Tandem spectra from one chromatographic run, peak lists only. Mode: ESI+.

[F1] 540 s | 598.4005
598.3998:100
596.2969:6
579.4326:6
329.2396:5
595.3674:4
596.3937:4

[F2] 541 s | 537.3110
537.3097:100
471.3467:3
534.3257:3
184.8890:3
535.2576:3

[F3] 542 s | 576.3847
576.3854:100
537.3080:22
538.3140:8
573.4310:7
574.4664:6

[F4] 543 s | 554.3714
554.3734:100
551.6329:12
552.3231:12
551.3254:12
90.9765:7
226.9465:7
158.9651:6

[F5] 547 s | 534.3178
534.3189:100
169.9864:11
532.3637:4
129.9894:3
531.4408:3

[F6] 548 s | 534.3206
534.3192:100
532.3546:14
169.9876:10
531.3776:5
531.4420:4
469.3300:3
197.9816:3
265.9648:3

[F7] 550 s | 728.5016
728.4985:100
184.0731:47
339.2887:16
542.4858:6
362.2827:5
666.4854:5
86.0969:5
669.4517:5
361.2775:4
146.9796:4
430.8443:4
337.2786:4

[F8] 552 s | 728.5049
728.4992:100
184.0734:50
339.2884:26
146.9825:11
337.2804:11
666.4907:10
390.2784:8
725.4976:7
542.4849:7
726.1650:6
545.4460:6
340.2971:6
523.4668:6
252.8696:5
668.4951:5
361.2679:5
585.5102:5

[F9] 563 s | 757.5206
757.5198:100
184.0741:27
146.9826:15
571.4653:12
755.5391:9
695.4591:8
754.5449:7
549.4844:5
226.9497:5
216.9220:5
696.4633:4
86.0953:4
732.4828:3
572.4723:3
185.0730:3
613.5380:3

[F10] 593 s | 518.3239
518.3254:100
158.9659:15
226.9522:10
129.9870:8
90.9766:7
120.0812:6

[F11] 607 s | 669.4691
669.4687:100
226.9516:52
158.9632:43
352.8328:10
90.9778:8
129.9878:7
302.8607:7
197.9748:6
265.9603:6
536.3414:6
282.2776:5
362.9244:5

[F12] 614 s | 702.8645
226.9512:100
158.9632:34
362.9283:23
294.9367:8
227.9511:4
90.9725:4
184.0744:4
430.9051:3

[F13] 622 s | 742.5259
283.2639:100
742.5247:84
311.2944:38
340.3213:33
255.2316:29
284.2664:21
312.2940:18
341.3265:12
368.3531:11
380.3123:9
256.2368:9
226.9492:9
265.9629:8
618.5453:6
604.5385:4
129.9880:4
285.2685:4
460.2653:3
619.5562:3

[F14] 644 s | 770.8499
226.9515:100
362.9277:21
158.9639:15
430.9126:12
265.9616:8
90.9760:7
294.9415:6
129.9868:4

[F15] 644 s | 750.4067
709.3804:100
711.3793:51
710.3825:46
712.3789:17
226.9503:9
713.3865:4
709.2916:3

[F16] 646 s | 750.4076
709.3808:100
711.3815:57
710.3838:48
712.3821:20
226.9530:7

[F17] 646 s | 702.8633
226.9515:100
158.9638:21
362.9279:15
294.9395:6
90.9765:6
430.9127:5
265.9623:4
129.9875:4
227.9559:3

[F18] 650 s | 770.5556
770.5580:100
283.2634:92
311.2955:86
226.9520:77
340.3205:34
368.3531:34
312.2953:18
284.2644:18
362.9282:15
158.9644:11
380.3142:10
430.9120:10
646.5729:10
341.3217:8
265.9622:6
369.3533:6
408.3479:6
294.9396:5
311.2438:3
647.5695:3
313.3032:3

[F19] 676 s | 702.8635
226.9518:100
158.9637:25
362.9261:14
90.9764:9
430.9114:5
294.9377:5
265.9635:4
227.9555:3

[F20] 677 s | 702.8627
226.9512:100
158.9641:33
362.9275:16
90.9765:7
430.9144:7
294.9350:6
265.9637:5
227.9566:4
129.9876:4
197.9734:3

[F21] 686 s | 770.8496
226.9515:100
362.9261:16
430.9137:15
158.9635:15
294.9373:7
265.9639:6
227.9576:5
90.9764:3

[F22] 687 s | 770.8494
226.9508:100
158.9633:22
362.9263:21
430.9160:10
294.9383:7
265.9645:6
90.9762:4
227.9559:4
129.9868:4

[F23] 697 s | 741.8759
265.9635:100
226.9517:98
158.9639:30
129.9869:25
197.9760:14
401.9354:9
90.9766:8
333.9510:7
362.9277:7
200.9503:6
266.9684:5
469.9233:5
430.9203:4
420.8256:4

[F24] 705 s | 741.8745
226.9523:100
265.9635:79
158.9641:26
129.9875:23
197.9755:14
401.9353:9
362.9260:8
90.9754:5
469.9242:5
266.9685:5
265.9156:5
333.9489:4
294.9338:4
336.9292:4
200.9555:4
227.9563:3

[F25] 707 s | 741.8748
265.9617:100
226.9511:100
158.9631:26
129.9879:20
401.9391:15
197.9796:11
266.9642:8
362.9347:6
333.9511:6
430.9092:5
200.9538:4
402.9321:4
469.9215:4
90.9753:4
198.9523:4

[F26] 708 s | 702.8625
226.9517:100
158.9646:27
362.9250:13
90.9763:11
430.9089:6
294.9406:5
227.9549:4
265.9631:3
129.9876:3

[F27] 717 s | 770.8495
226.9518:100
362.9253:25
158.9642:16
430.9139:15
294.9392:9
265.9641:8
227.9553:4
90.9780:4

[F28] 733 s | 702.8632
226.9519:100
158.9645:23
362.9264:14
90.9766:7
430.9138:6
294.9404:5
227.9566:4

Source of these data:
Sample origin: Mus musculus
Instrument: impact
Study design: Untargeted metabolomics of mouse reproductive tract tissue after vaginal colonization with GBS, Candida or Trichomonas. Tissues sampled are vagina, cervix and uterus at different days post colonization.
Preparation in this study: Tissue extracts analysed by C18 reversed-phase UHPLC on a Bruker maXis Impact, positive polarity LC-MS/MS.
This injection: method: C18 RP-UHPLC positive maXis Impact; material: vagina
Keywords: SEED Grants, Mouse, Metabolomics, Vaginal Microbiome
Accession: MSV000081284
